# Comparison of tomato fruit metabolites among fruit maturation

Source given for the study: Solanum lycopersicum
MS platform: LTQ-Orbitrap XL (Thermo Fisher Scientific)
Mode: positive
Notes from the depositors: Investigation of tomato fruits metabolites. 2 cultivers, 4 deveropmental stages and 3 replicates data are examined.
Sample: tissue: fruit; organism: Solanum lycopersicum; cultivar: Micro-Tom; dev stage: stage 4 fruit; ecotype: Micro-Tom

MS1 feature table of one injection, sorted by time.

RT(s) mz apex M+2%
517 385.092 8.4e4 -
517 254.102 4.5e4 -
519 325.113 2.5e5 -
519 204.087 2.1e5 -
519 360.129 1.4e5 -
519 230.102 8.4e4 -
519 150.020 4.6e4 -
520 466.155 2.1e5 -
520 285.097 1.0e5 -
520 295.102 5.3e4 -
520 378.176 3.8e4 -
522 227.091 6.2e4 -
525 406.171 2.4e5 -
525 450.206 5.5e4 -
525 457.128 4.4e4 -
527 854.365 1.1e5 -
527 882.360 5.8e4 -
527 486.082 5.7e4 -
529 271.118 1.9e5 -
529 189.091 6.5e4 -
529 433.170 6.2e4 -
529 253.107 4.9e4 -
529 534.182 4.8e4 -
529 455.152 4.5e4 -
530 389.180 3.8e4 -
532 195.088 2.8e5 -
532 338.181 1.5e5 -
532 532.250 1.1e5 -
532 141.091 8.2e4 -
532 235.176 5.5e4 -
532 187.180 5.1e4 -
532 235.185 5.1e4 -
532 355.171 4.7e4 -
532 198.859 4.6e4 -
532 450.212 4.3e4 -
532 179.070 4.0e4 -
532 321.154 3.9e4 -
534 325.149 2.1e5 -
534 163.097 1.4e5 -
534 194.081 1.1e5 -
534 125.023 6.6e4 -
534 366.212 5.6e4 -
534 159.029 5.0e4 -
536 198.097 3.6e5 5
536 223.118 1.0e5 -
536 475.192 9.6e4 -
536 314.280 7.8e4 -
536 130.526 6.2e4 -
536 147.102 6.2e4 -
536 166.086 6.0e4 -
536 422.166 5.3e4 -
536 159.102 3.9e4 -
537 326.181 1.6e5 -
537 198.857 4.8e4 -
537 129.091 4.2e4 -
537 460.265 4.2e4 -
537 309.154 3.9e4 -
539 281.159 1.4e5 -
539 247.133 9.8e4 -
539 490.265 7.7e4 -
539 212.092 6.0e4 -
539 150.020 4.8e4 -
539 225.035 3.8e4 -
541 499.202 2.6e5 -
541 516.229 1.3e5 -
541 337.149 9.5e4 -
541 175.097 7.4e4 -
541 906.433 6.9e4 -
541 499.126 6.6e4 -
541 298.186 5.7e4 -
541 467.189 5.6e4 -
543 163.075 1.3e5 -
543 360.165 9.8e4 -
543 274.201 9.8e4 -
543 498.118 4.3e4 -
543 469.165 4.3e4 -
544 642.224 6.5e4 -
548 424.218 1.8e5 -
548 446.112 9.4e4 -
548 385.092 7.9e4 -
548 407.191 5.3e4 -
549 180.087 3.7e5 -
549 204.087 2.4e5 -
549 335.134 2.3e5 -
549 370.171 1.2e5 -
549 245.138 7.5e4 -
549 414.045 6.4e4 -
549 280.995 6.2e4 -
549 279.988 5.5e4 -
549 151.039 4.8e4 -
549 198.860 4.6e4 -
549 436.181 4.4e4 -
551 346.142 3.8e4 -
552 130.050 2.3e5 -
552 230.102 1.1e5 -
552 718.201 6.6e4 -
552 327.357 4.3e4 -
553 165.055 2.7e5 -
553 180.102 9.9e4 -
553 128.071 4.9e4 -
553 380.019 4.3e4 -
553 283.081 4.3e4 -
555 146.053 7.1e4 -
555 349.089 6.7e4 -
555 254.102 5.9e4 -
555 560.082 5.7e4 -
555 561.091 5.1e4 -
555 131.034 5.0e4 -
555 182.081 4.0e4 -
555 670.234 3.8e4 -
556 147.044 2.2e5 -
556 619.250 1.0e5 -
556 298.212 7.9e4 -
556 109.028 7.3e4 -
556 113.023 7.1e4 -
556 372.165 6.9e4 -
556 216.123 5.4e4 -
556 294.147 5.3e4 -
556 552.229 4.0e4 -
556 365.063 3.9e4 -
556 191.039 3.9e4 -
557 309.097 8.4e4 -
557 506.187 6.9e4 -
557 755.287 5.4e4 -
557 273.062 4.0e4 -
559 195.088 2.5e5 -
559 806.272 9.6e4 -
559 102.055 4.5e4 -
559 327.369 4.3e4 -
560 493.155 1.4e5 -
560 246.134 4.1e4 -
561 161.044 1.1e5 -
561 200.044 6.1e4 -
561 390.212 5.7e4 -
561 273.076 5.1e4 -
561 312.264 4.3e4 -
563 183.102 2.4e5 -
563 531.171 1.3e5 -
563 450.161 6.7e4 -
563 198.858 4.7e4 -
563 295.102 4.3e4 -
563 480.157 3.8e4 -
564 345.154 9.7e4 -
564 942.309 9.0e4 18
564 485.126 4.7e4 -
566 517.064 5.3e4 -
566 301.092 5.3e4 -
566 487.103 4.9e4 -
566 516.056 4.5e4 -
566 322.186 4.3e4 -
566 996.319 4.3e4 -
566 398.202 4.1e4 -
566 251.049 4.1e4 -
566 327.357 3.9e4 -
568 195.088 2.8e5 -
568 420.186 2.3e5 -
568 448.194 9.7e4 -
568 125.986 5.8e4 -
568 167.013 4.7e4 -
570 276.181 1.2e5 -
570 568.296 7.2e4 -
570 155.070 4.7e4 -
570 291.180 4.4e4 -
571 352.160 3.6e5 -
571 438.233 2.0e5 -
571 173.081 1.0e5 -
571 255.159 9.6e4 -
571 241.107 8.2e4 -
571 258.170 3.8e4 -
573 362.145 2.1e5 -
573 442.101 6.0e4 -
573 792.292 5.4e4 -
573 664.292 4.4e4 -
573 273.170 4.2e4 -
573 183.065 3.8e4 -
575 534.182 1.4e5 -
575 355.102 1.3e5 -
575 200.044 5.2e4 -
575 150.020 5.1e4 -
575 876.277 4.5e4 -
575 159.029 4.0e4 -
575 265.023 3.9e4 -
577 198.097 3.2e5 -
577 180.087 3.2e5 -
577 153.127 1.2e5 -
577 351.201 5.7e4 -
577 171.138 5.1e4 -
577 526.159 4.0e4 -
577 225.035 3.9e4 -
579 204.087 2.2e5 -
579 130.050 2.1e5 -
579 194.081 1.1e5 -
580 413.141 1.7e5 -
580 161.044 9.6e4 -
580 113.023 6.6e4 -
580 131.034 4.4e4 -
580 199.097 4.3e4 -
580 576.077 4.1e4 -
582 360.129 2.3e5 -
582 685.197 1.3e5 -
